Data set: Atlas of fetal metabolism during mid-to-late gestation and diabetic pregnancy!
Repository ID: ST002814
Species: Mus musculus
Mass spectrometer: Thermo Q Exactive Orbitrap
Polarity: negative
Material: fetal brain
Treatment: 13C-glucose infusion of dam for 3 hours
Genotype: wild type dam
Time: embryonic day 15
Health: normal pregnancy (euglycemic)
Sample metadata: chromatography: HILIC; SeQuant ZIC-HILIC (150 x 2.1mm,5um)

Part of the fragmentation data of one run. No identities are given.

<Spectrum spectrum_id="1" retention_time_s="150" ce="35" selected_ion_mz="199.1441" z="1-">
<mz_array>181.133 128.995 68.994 58.992 182.137 146.986 199.145</mz_array>
<intensity_array>999 254 63 56 50 47 24</intensity_array>
</Spectrum>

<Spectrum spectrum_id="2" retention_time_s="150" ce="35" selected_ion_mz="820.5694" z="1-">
<mz_array>281.248 255.232 124.999 78.958 152.995 163.015 179.010 253.217 181.026 122.984</mz_array>
<intensity_array>999 906 468 235 97 80 76 47 33 26</intensity_array>
</Spectrum>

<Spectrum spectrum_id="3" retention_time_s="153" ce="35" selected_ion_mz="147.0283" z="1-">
<mz_array>87.007 147.029 85.028 87.044 125.107 127.908 88.105</mz_array>
<intensity_array>999 724 564 405 333 301 289</intensity_array>
</Spectrum>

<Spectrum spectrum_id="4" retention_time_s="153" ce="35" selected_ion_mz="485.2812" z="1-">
<mz_array>485.281 53.922 53.919</mz_array>
<intensity_array>999 47 15</intensity_array>
</Spectrum>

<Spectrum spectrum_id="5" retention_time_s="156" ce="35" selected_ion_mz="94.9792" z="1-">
<mz_array>76.969 94.979</mz_array>
<intensity_array>999 752</intensity_array>
</Spectrum>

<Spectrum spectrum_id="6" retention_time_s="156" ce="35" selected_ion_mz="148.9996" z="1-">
<mz_array>149.000 78.958 96.968</mz_array>
<intensity_array>999 534 12</intensity_array>
</Spectrum>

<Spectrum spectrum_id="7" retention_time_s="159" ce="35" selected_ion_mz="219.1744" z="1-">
<mz_array>219.175 172.061 128.070</mz_array>
<intensity_array>999 6 6</intensity_array>
</Spectrum>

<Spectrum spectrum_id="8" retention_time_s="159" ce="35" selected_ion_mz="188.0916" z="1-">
<mz_array>188.092 109.028 144.044 102.055 144.102 116.070 56.995 126.055 100.076 100.039</mz_array>
<intensity_array>999 712 512 466 336 298 175 114 107 90</intensity_array>
</Spectrum>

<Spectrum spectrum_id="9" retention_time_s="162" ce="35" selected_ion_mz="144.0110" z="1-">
<mz_array>102.017 87.007 102.054 75.006</mz_array>
<intensity_array>999 659 311 260</intensity_array>
</Spectrum>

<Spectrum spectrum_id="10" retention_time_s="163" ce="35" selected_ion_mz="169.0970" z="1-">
<mz_array>169.097 71.013 125.096 127.854 118.966</mz_array>
<intensity_array>999 51 47 29 27</intensity_array>
</Spectrum>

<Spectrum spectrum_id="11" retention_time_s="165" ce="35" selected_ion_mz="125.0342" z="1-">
<mz_array>125.034 96.958 83.990 115.130 59.914</mz_array>
<intensity_array>999 39 31 18 17</intensity_array>
</Spectrum>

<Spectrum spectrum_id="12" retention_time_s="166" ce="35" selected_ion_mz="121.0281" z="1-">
<mz_array>121.028 93.033 108.020 84.953 63.898</mz_array>
<intensity_array>999 67 18 13 11</intensity_array>
</Spectrum>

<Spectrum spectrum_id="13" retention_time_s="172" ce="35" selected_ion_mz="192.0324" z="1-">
<mz_array>124.006 80.964 115.058 86.023 106.980 79.956 116.061 82.079 162.857 88.894</mz_array>
<intensity_array>999 352 334 243 218 192 119 101 87 86</intensity_array>
</Spectrum>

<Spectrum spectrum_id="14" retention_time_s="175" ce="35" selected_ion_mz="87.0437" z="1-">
<mz_array>87.044 82.975 64.948</mz_array>
<intensity_array>999 24 23</intensity_array>
</Spectrum>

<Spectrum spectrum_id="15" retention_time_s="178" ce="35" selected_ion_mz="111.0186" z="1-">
<mz_array>111.019 83.012 72.831 96.362 71.894 51.660</mz_array>
<intensity_array>999 87 23 21 20 19</intensity_array>
</Spectrum>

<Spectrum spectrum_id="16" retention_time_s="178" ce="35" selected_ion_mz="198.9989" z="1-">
<mz_array>128.995 181.133 68.994 58.992 146.986 130.991 57.974 180.943</mz_array>
<intensity_array>999 383 241 207 169 29 23 21</intensity_array>
</Spectrum>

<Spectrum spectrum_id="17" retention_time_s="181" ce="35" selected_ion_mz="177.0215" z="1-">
<mz_array>148.999 72.992 80.964 87.007 69.963 121.911 150.158 58.970</mz_array>
<intensity_array>999 252 246 241 236 216 213 186</intensity_array>
</Spectrum>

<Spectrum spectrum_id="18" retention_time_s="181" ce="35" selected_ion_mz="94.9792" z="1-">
<mz_array>76.969 94.979</mz_array>
<intensity_array>999 623</intensity_array>
</Spectrum>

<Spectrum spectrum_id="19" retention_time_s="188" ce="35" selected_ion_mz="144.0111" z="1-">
<mz_array>102.017 87.007 102.054 59.012 112.121</mz_array>
<intensity_array>999 652 590 431 303</intensity_array>
</Spectrum>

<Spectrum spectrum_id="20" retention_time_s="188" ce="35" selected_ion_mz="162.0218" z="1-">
<mz_array>84.044 88.039 120.065 59.012 162.021 118.077 91.049 114.054 153.003 136.946</mz_array>
<intensity_array>999 156 128 126 104 85 81 62 57 53</intensity_array>
</Spectrum>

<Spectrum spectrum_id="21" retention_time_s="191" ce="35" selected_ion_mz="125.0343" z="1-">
<mz_array>125.034 56.017 67.893 59.941</mz_array>
<intensity_array>999 63 61 59</intensity_array>
</Spectrum>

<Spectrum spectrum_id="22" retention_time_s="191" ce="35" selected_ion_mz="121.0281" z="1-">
<mz_array>121.028 93.033 108.021</mz_array>
<intensity_array>999 76 33</intensity_array>
</Spectrum>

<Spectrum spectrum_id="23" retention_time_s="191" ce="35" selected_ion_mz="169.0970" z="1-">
<mz_array>169.097 125.096 96.959 71.012</mz_array>
<intensity_array>999 88 45 44</intensity_array>
</Spectrum>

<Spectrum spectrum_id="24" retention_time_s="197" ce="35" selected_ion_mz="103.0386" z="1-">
<mz_array>103.039 57.033 60.008 59.012 101.023 85.028 59.024</mz_array>
<intensity_array>999 524 171 63 29 27 25</intensity_array>
</Spectrum>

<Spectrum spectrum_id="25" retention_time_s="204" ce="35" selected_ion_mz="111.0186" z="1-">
<mz_array>111.019 83.012 67.028 90.952</mz_array>
<intensity_array>999 10 7 7</intensity_array>
</Spectrum>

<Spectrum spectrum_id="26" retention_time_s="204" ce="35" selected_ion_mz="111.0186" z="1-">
<mz_array>68.994 56.624 80.875 55.174 50.172</mz_array>
<intensity_array>999 91 90 84 84</intensity_array>
</Spectrum>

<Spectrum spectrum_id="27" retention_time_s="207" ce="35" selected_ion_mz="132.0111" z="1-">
<mz_array>80.964 71.012 115.919 107.035 87.007 91.049 112.984 56.023 66.062 90.971</mz_array>
<intensity_array>999 400 384 364 360 305 247 182 178 174</intensity_array>
</Spectrum>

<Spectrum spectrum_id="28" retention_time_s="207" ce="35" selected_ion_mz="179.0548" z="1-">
<mz_array>87.008 161.045 134.971 152.051 68.016</mz_array>
<intensity_array>999 958 925 776 621</intensity_array>
</Spectrum>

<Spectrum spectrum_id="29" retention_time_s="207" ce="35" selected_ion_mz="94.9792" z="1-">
<mz_array>76.969 94.979</mz_array>
<intensity_array>999 600</intensity_array>
</Spectrum>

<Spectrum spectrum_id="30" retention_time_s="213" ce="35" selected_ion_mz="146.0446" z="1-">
<mz_array>102.055 146.044 87.008 71.049 86.023 85.028 74.023 101.053 70.978</mz_array>
<intensity_array>999 889 715 486 472 433 394 384 333</intensity_array>
</Spectrum>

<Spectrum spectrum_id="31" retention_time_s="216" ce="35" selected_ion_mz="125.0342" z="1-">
<mz_array>125.034 108.956 106.490 101.822 100.442 58.591</mz_array>
<intensity_array>999 241 239 232 206 205</intensity_array>
</Spectrum>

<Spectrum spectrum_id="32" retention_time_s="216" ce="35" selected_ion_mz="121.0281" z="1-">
<mz_array>121.028 93.033 108.020 94.991 79.956 114.069 89.038 51.066</mz_array>
<intensity_array>999 112 39 28 26 22 20 17</intensity_array>
</Spectrum>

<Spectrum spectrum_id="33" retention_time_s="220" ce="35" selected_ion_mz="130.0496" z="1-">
<mz_array>88.039 130.049 89.042 88.017</mz_array>
<intensity_array>999 113 26 22</intensity_array>
</Spectrum>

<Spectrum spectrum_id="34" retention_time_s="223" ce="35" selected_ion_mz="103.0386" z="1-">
<mz_array>103.039 57.033 59.012 60.008 59.049 101.023 63.043 63.958</mz_array>
<intensity_array>999 563 385 304 41 25 19 19</intensity_array>
</Spectrum>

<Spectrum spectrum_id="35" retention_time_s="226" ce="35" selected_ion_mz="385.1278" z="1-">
<mz_array>166.017 79.956</mz_array>
<intensity_array>999 40</intensity_array>
</Spectrum>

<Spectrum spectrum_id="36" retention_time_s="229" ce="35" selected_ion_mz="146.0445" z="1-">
<mz_array>70.028 59.013 85.028 120.065 87.007 71.012 102.906 62.029 58.068 50.075</mz_array>
<intensity_array>999 579 404 240 237 183 182 165 154 140</intensity_array>
</Spectrum>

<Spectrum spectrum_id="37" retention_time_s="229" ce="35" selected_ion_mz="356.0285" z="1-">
<mz_array>166.017 79.956</mz_array>
<intensity_array>999 41</intensity_array>
</Spectrum>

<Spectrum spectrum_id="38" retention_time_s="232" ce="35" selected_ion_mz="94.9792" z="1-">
<mz_array>76.969 94.979</mz_array>
<intensity_array>999 550</intensity_array>
</Spectrum>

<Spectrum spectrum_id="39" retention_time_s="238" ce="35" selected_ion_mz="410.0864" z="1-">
<mz_array>166.017 79.956</mz_array>
<intensity_array>999 39</intensity_array>
</Spectrum>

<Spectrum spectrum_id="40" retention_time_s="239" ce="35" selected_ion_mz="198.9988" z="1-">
<mz_array>128.995 68.994 58.992 146.986 124.006 180.943 153.004 181.133 141.029 130.991</mz_array>
<intensity_array>999 268 207 155 47 26 25 25 23 23</intensity_array>
</Spectrum>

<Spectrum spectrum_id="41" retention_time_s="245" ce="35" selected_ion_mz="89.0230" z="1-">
<mz_array>89.023 71.012 87.007</mz_array>
<intensity_array>999 24 20</intensity_array>
</Spectrum>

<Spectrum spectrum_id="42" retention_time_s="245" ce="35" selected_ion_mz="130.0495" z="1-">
<mz_array>88.039 58.028 130.050 87.044 89.043 88.060</mz_array>
<intensity_array>999 157 136 30 20 20</intensity_array>
</Spectrum>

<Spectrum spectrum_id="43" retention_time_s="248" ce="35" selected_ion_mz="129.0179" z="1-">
<mz_array>58.992 68.994 88.039 67.018 57.033 85.028 58.028 129.017 101.023 89.023</mz_array>
<intensity_array>999 923 802 557 267 225 147 77 58 42</intensity_array>
</Spectrum>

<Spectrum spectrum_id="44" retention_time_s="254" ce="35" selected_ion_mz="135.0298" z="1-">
<mz_array>135.030 92.024 87.044 85.028 109.941 69.033 65.013 92.046</mz_array>
<intensity_array>999 446 129 24 18 13 13 9</intensity_array>
</Spectrum>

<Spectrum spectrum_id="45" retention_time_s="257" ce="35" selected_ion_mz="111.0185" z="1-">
<mz_array>111.019 83.012</mz_array>
<intensity_array>999 26</intensity_array>
</Spectrum>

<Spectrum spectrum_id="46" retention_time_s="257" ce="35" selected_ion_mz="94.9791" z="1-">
<mz_array>76.969 94.979</mz_array>
<intensity_array>999 557</intensity_array>
</Spectrum>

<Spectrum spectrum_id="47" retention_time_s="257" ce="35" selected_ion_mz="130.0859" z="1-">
<mz_array>130.086 88.039 58.028 84.080</mz_array>
<intensity_array>999 30 10 6</intensity_array>
</Spectrum>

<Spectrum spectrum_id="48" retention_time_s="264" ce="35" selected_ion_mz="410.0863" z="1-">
<mz_array>166.017 164.071 79.956</mz_array>
<intensity_array>999 38 34</intensity_array>
</Spectrum>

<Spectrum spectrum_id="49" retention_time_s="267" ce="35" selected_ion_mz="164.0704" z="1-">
<mz_array>147.044 164.071 72.008 121.028 148.047 119.049</mz_array>
<intensity_array>999 494 335 87 49 21</intensity_array>
</Spectrum>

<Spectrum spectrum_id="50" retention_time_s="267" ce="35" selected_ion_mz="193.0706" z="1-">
<mz_array>101.023 118.029 71.012 85.028 59.012 73.028 83.012 149.055 113.023 99.007</mz_array>
<intensity_array>999 644 489 391 380 237 231 218 215 120</intensity_array>
</Spectrum>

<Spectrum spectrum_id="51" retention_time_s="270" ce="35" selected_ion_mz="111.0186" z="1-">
<mz_array>68.994 98.647 101.076 51.888 91.242 60.168</mz_array>
<intensity_array>999 133 128 105 105 96</intensity_array>
</Spectrum>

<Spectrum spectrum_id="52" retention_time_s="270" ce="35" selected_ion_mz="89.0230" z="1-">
<mz_array>89.023 71.012 87.007</mz_array>
<intensity_array>999 32 23</intensity_array>
</Spectrum>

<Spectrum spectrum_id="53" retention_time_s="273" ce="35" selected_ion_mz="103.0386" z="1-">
<mz_array>73.028 59.024 103.039 60.008 59.013 57.033</mz_array>
<intensity_array>999 621 196 132 86 43</intensity_array>
</Spectrum>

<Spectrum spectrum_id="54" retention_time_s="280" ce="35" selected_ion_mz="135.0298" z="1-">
<mz_array>135.030 92.024 87.044 65.013 109.941 92.048</mz_array>
<intensity_array>999 445 20 14 9 9</intensity_array>
</Spectrum>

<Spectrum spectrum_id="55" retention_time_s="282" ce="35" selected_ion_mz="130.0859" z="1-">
<mz_array>130.086 130.044 130.121 130.107 130.054</mz_array>
<intensity_array>999 17 13 12 7</intensity_array>
</Spectrum>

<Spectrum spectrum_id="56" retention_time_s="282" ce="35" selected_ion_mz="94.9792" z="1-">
<mz_array>76.969 94.979</mz_array>
<intensity_array>999 513</intensity_array>
</Spectrum>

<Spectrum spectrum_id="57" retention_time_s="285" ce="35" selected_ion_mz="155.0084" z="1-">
<mz_array>111.019 112.022</mz_array>
<intensity_array>999 130</intensity_array>
</Spectrum>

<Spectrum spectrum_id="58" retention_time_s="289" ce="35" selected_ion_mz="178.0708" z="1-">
<mz_array>60.992 116.070</mz_array>
<intensity_array>999 59</intensity_array>
</Spectrum>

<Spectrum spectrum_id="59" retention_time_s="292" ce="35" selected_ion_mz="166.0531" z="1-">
<mz_array>166.053 79.956 68.994 80.964</mz_array>
<intensity_array>999 362 45 31</intensity_array>
</Spectrum>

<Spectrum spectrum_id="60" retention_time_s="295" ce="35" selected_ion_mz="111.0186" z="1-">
<mz_array>111.019 83.012 67.029 65.638 53.203</mz_array>
<intensity_array>999 249 30 29 24</intensity_array>
</Spectrum>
